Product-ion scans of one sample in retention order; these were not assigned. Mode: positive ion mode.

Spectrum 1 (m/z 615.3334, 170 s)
157.095	12
167.080	9
173.126	12
201.122	15
249.107	7
280.163	7
387.222	100
388.224	18
413.202	8
508.275	31
509.273	9
526.286	23
527.288	9
615.332	47

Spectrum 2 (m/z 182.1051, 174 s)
100.990	4
107.069	13
111.011	2
131.036	5
145.013	5
154.073	4
163.131	100
164.135	12
175.063	3
182.105	94

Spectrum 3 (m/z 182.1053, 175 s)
107.069	13
145.014	3
154.072	3
163.024	2
163.131	100
164.135	9
165.134	3
182.105	62

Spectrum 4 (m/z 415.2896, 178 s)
157.133	15
167.070	9
185.126	87
186.131	13
231.169	100
232.165	20
233.074	9
284.195	61
285.197	10
302.145	9
316.129	10
319.092	11
344.253	12
415.288	20

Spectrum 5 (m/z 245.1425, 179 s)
109.098	9
125.116	7
129.054	7
132.099	10
134.072	8
139.111	6
180.168	6
183.100	10
198.183	100
199.188	30
207.138	8
208.104	7
214.133	8
237.095	9

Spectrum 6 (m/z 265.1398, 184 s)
107.085	8
115.053	10
128.063	9
145.061	8
173.058	10
190.059	14
191.104	10
205.082	13
209.114	45
217.086	11
249.145	15
263.081	9
263.124	12
265.139	100

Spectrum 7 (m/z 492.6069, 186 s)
107.049	9
129.100	12
132.101	100
133.101	8
167.072	8
169.047	9
181.045	10
197.170	9
232.166	9
244.130	10
313.090	10
317.176	9
446.789	8
486.933	10

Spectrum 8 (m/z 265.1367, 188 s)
123.077	11
153.090	7
155.106	16
186.136	8
207.139	7
209.116	23
229.144	9
231.143	12
232.138	7
247.139	7
249.103	13
249.147	16
263.122	19
265.139	100

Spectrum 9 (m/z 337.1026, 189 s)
113.061	4
126.092	4
143.084	4
149.062	4
151.035	4
163.075	4
163.110	4
185.104	4
190.090	4
209.112	4
283.159	4
335.138	5
335.182	23
337.103	100

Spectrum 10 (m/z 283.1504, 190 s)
111.045	8
123.116	8
125.093	8
152.984	7
156.083	7
163.077	7
191.100	7
203.138	8
207.061	8
227.056	9
253.084	22
265.139	12
265.251	7
283.151	100

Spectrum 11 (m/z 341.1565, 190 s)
93.068	8
105.032	58
163.075	100
164.081	8
181.047	20
228.076	6
236.035	11
251.121	5
267.153	9
291.136	6
309.165	8
339.172	11
339.204	11
341.154	57

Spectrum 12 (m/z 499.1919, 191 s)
120.084	9
129.101	9
139.035	7
140.040	7
151.035	8
171.118	7
184.132	7
185.109	14
193.085	10
337.104	21
338.099	10
490.257	8
497.263	9
499.190	100

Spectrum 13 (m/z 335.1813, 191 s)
130.065	5
143.091	6
149.058	21
150.061	14
151.062	5
173.124	6
209.046	6
209.120	6
242.165	6
268.166	6
301.150	5
314.197	9
333.165	6
335.181	100

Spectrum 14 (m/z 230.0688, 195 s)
105.032	33
106.036	9
149.059	100
150.062	14
160.988	5
178.998	5
195.134	3
197.010	9
207.054	3
211.094	45
212.099	12
213.099	2
215.021	4
230.070	47

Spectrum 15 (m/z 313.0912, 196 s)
105.033	41
105.071	10
108.020	11
149.058	100
151.039	41
169.052	9
177.088	21
181.117	9
199.078	9
211.068	16
211.130	10
267.171	9
279.135	15
295.079	19

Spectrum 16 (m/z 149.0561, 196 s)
93.070	6
102.036	5
105.032	39
106.032	4
117.036	5
123.047	5
124.993	6
128.021	5
130.007	4
130.038	5
133.178	6
142.064	5
149.058	100

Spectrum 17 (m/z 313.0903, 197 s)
105.032	27
105.067	12
106.037	10
109.027	8
139.058	9
149.057	100
150.059	12
151.039	17
168.995	7
169.054	10
177.093	16
288.064	9
311.145	8
311.175	15

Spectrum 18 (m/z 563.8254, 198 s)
181.047	24
187.143	20
215.141	25
229.154	100
230.157	25
251.162	22
267.121	22
312.128	20
337.102	23
339.196	30
357.210	33
365.133	20
560.231	18
563.823	74

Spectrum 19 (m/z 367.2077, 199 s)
167.068	7
207.096	7
208.105	5
251.123	41
252.127	11
293.133	6
309.165	18
310.165	7
327.125	6
331.193	5
349.202	7
365.133	100
365.194	19
367.208	72

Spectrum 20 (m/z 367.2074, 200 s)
139.077	3
195.098	3
235.127	4
243.097	3
249.145	3
251.124	24
252.124	10
291.154	6
293.133	4
303.196	4
309.164	10
365.135	100
365.192	17
367.207	54

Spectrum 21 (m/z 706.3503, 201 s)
120.081	10
123.080	10
177.091	11
197.131	10
229.114	11
302.103	11
363.176	9
365.134	100
365.188	10
366.138	20
367.207	16
582.304	9
704.341	10
706.354	25

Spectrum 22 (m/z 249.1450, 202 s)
105.070	10
127.009	6
159.108	8
160.055	7
161.007	6
185.034	6
191.031	6
191.104	7
195.045	6
197.088	6
204.094	6
230.099	6
239.108	6
249.145	100

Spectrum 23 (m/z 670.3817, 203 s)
183.145	18
187.142	16
195.114	19
198.070	17
228.132	22
232.127	22
326.174	17
397.243	16
425.212	16
442.265	31
443.264	19
571.323	17
662.372	18
670.380	100

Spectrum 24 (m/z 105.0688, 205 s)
103.052	19
105.069	100

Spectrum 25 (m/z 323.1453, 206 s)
108.080	8
159.050	11
178.086	9
196.096	12
206.087	6
220.079	7
225.094	8
229.088	10
275.173	12
303.171	19
304.169	15
321.109	8
321.171	17
323.144	100

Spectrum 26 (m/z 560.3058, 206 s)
130.063	66
132.078	23
159.091	46
216.100	27
225.102	20
245.184	56
288.131	19
316.128	100
317.128	34
337.099	26
374.224	18
429.211	54
430.214	24
560.308	94

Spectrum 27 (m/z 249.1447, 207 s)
107.091	6
123.012	4
127.078	4
131.087	4
133.066	5
179.107	4
185.137	4
189.025	4
191.144	4
196.115	4
198.036	4
220.084	4
247.127	6
249.144	100

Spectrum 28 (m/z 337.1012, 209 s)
91.057	2
120.088	3
151.039	5
185.076	3
191.026	3
208.090	2
214.150	3
225.120	3
250.096	2
309.137	2
320.866	3
335.182	22
335.239	3
337.103	100

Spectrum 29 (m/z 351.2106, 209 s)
107.081	9
153.051	10
154.119	14
170.057	7
171.058	9
181.132	14
221.084	8
225.112	12
236.071	7
309.168	7
331.154	7
349.167	13
349.195	28
351.212	100

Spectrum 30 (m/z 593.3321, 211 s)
136.075	5
164.070	7
211.121	8
212.129	6
225.137	9
269.125	5
271.141	7
285.157	26
286.162	5
343.165	88
344.170	42
345.172	9
591.316	53
593.332	100

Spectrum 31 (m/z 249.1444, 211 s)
119.031	6
158.066	5
163.094	7
174.106	6
190.085	5
193.116	5
202.057	5
203.183	5
211.077	5
219.119	5
230.067	5
247.086	7
247.133	15
249.144	100

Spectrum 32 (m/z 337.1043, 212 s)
119.088	4
120.092	3
137.098	3
149.096	5
150.064	4
232.141	4
234.081	3
264.093	4
278.073	4
317.102	5
319.116	4
335.143	7
335.181	24
337.103	100

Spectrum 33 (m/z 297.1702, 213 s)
105.066	15
124.074	21
125.082	22
126.089	12
136.072	12
177.090	36
238.093	14
258.252	12
277.176	12
280.182	13
285.157	19
286.165	15
295.193	20
297.166	100

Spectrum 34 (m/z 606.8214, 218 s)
183.112	6
201.122	9
229.118	6
245.075	12
253.092	7
267.153	11
327.121	7
337.099	6
365.134	14
383.205	6
481.202	8
540.264	6
573.800	14
606.821	100

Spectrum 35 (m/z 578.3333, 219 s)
187.141	14
229.152	100
230.157	23
244.136	12
265.192	13
267.157	17
272.121	11
329.178	15
341.144	30
365.131	31
366.140	20
470.298	18
537.258	13
578.333	95

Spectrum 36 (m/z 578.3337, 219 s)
187.142	22
208.111	9
215.141	9
228.138	8
229.153	100
230.156	18
244.127	8
337.103	14
341.145	13
357.217	19
365.134	37
366.135	11
470.300	24
578.334	78

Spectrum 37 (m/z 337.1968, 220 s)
139.115	6
142.099	6
166.086	6
179.137	6
191.100	7
199.095	6
204.114	6
270.016	6
276.140	7
290.813	6
335.147	10
335.181	16
335.218	9
337.196	100

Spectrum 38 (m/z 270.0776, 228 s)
124.019	8
139.107	8
148.035	11
165.991	9
167.000	10
178.048	15
182.151	8
197.133	11
219.128	9
224.035	100
225.044	20
237.146	8
247.146	8
270.076	20

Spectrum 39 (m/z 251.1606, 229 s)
118.085	8
119.053	8
133.097	8
151.111	8
163.061	9
164.079	9
179.140	8
204.139	14
225.121	10
233.152	16
234.159	10
235.220	10
249.145	28
251.160	100

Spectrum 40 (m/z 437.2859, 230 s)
103.056	9
122.037	9
125.102	9
157.061	9
164.071	8
195.142	9
293.154	8
365.287	10
401.230	11
430.708	10
435.235	42
435.269	60
435.711	9
437.283	100

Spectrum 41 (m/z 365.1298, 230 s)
117.064	2
141.089	3
149.126	2
161.992	2
191.102	2
213.092	3
243.098	3
245.035	2
267.152	4
347.194	2
363.172	3
363.207	6
363.254	2
365.133	100

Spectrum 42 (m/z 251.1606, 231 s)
109.094	4
114.025	4
155.103	4
159.040	4
167.044	4
172.071	4
175.110	4
189.088	4
207.131	4
221.113	5
233.150	6
234.146	4
249.144	17
251.160	100

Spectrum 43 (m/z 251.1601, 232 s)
105.068	7
107.052	8
130.020	8
132.100	10
147.962	7
153.043	8
157.098	7
182.106	7
199.114	8
209.155	8
231.115	7
234.160	9
249.144	32
251.159	100

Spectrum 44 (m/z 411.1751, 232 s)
81.867	13
152.119	14
165.100	12
217.082	100
218.085	25
223.130	15
231.113	19
239.124	14
251.159	15
259.199	13
267.161	19
351.136	17
373.217	20
409.216	37

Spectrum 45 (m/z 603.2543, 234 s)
183.111	7
189.123	7
209.121	8
261.106	19
262.114	9
333.205	7
365.134	100
366.139	20
367.141	7
367.177	9
387.149	11
409.165	7
419.265	7
558.846	7

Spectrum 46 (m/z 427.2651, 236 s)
127.112	6
143.106	4
163.110	4
209.114	5
269.131	4
295.152	4
319.169	4
324.131	5
391.272	4
392.229	4
425.175	4
425.213	8
425.244	12
427.265	100

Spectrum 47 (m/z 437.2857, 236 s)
107.077	6
115.050	6
125.098	5
178.993	5
193.062	6
203.149	6
217.087	7
238.052	5
250.077	5
420.210	5
421.295	5
435.232	15
435.270	33
437.286	100

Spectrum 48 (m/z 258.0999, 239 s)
105.032	47
106.037	6
160.991	3
163.074	100
164.077	16
179.000	3
197.011	2
215.025	2
239.126	36
240.131	9
249.092	2
258.099	31

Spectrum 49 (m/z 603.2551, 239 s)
105.032	4
178.114	5
261.108	28
262.110	6
295.699	5
350.212	5
354.223	5
365.132	100
365.187	6
366.138	24
367.133	6
445.665	5
483.273	5
542.799	5

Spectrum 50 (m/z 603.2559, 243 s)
115.050	6
163.110	8
210.070	6
261.107	39
263.111	7
365.134	100
365.188	9
366.137	19
389.212	7
452.050	6
477.686	6
482.177	6
588.264	7
600.303	6

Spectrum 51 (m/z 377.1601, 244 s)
105.032	4
160.988	3
179.004	5
189.043	2
197.013	4
215.020	4
258.100	100
259.100	8
277.074	5
278.080	2
295.083	8
296.088	3
313.095	4

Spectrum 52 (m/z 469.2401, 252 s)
165.088	10
171.035	8
209.129	9
213.110	10
233.085	9
251.198	9
253.159	8
261.107	22
302.175	8
329.210	8
435.260	10
454.307	10
467.255	31
469.239	100

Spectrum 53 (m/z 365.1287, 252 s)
122.055	50
167.108	58
193.114	50
197.024	56
207.141	58
243.097	100
256.138	50
272.173	58
275.199	66
284.179	54
334.716	50
356.168	58
363.174	50
363.211	98

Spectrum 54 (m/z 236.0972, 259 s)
81.950	6
105.033	35
122.098	6
133.105	8
163.074	100
164.082	6
175.065	6
175.123	7
193.087	6
218.107	12
224.100	6
225.103	6
229.107	7
236.096	11

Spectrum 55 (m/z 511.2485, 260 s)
121.099	12
183.069	31
201.077	16
209.113	14
237.100	21
293.212	12
327.182	13
345.192	12
345.200	16
363.203	83
364.203	18
489.312	16
508.285	14
511.252	100

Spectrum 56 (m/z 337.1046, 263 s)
96.088	4
129.072	4
163.151	4
167.107	5
168.099	4
205.157	4
207.093	4
229.908	4
234.008	4
299.117	4
314.096	4
335.138	4
335.181	16
337.102	100

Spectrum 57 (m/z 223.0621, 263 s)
91.058	36
105.033	27
123.113	31
135.079	30
169.940	29
171.112	29
189.017	29
191.001	83
196.977	29
202.102	31
207.031	100
207.139	40
218.093	32
223.060	76

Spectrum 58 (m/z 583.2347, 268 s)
107.087	10
129.067	10
201.128	13
261.108	14
267.152	17
327.218	10
344.148	11
349.197	11
486.237	10
580.334	10
581.292	10
581.316	12
581.361	26
583.234	100

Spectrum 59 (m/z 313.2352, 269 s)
105.033	16
107.083	8
113.057	6
149.058	100
150.062	9
155.105	8
159.115	6
165.127	7
169.118	8
177.091	11
259.203	8
277.213	21
295.227	24
296.226	8

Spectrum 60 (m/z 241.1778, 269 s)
97.098	9
105.033	49
106.036	9
107.085	11
117.085	9
123.080	9
125.096	19
127.107	9
141.089	9
156.051	10
163.074	100
164.078	27
223.175	10
239.086	12

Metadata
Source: Homo sapiens
Instrument: maXis
Preparation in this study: Skin swab extracts analysed by LC-MS/MS on a Bruker maXis qTOF; reference samples (standards, microbial cultures) run in the same way.
Material: skin swab
Data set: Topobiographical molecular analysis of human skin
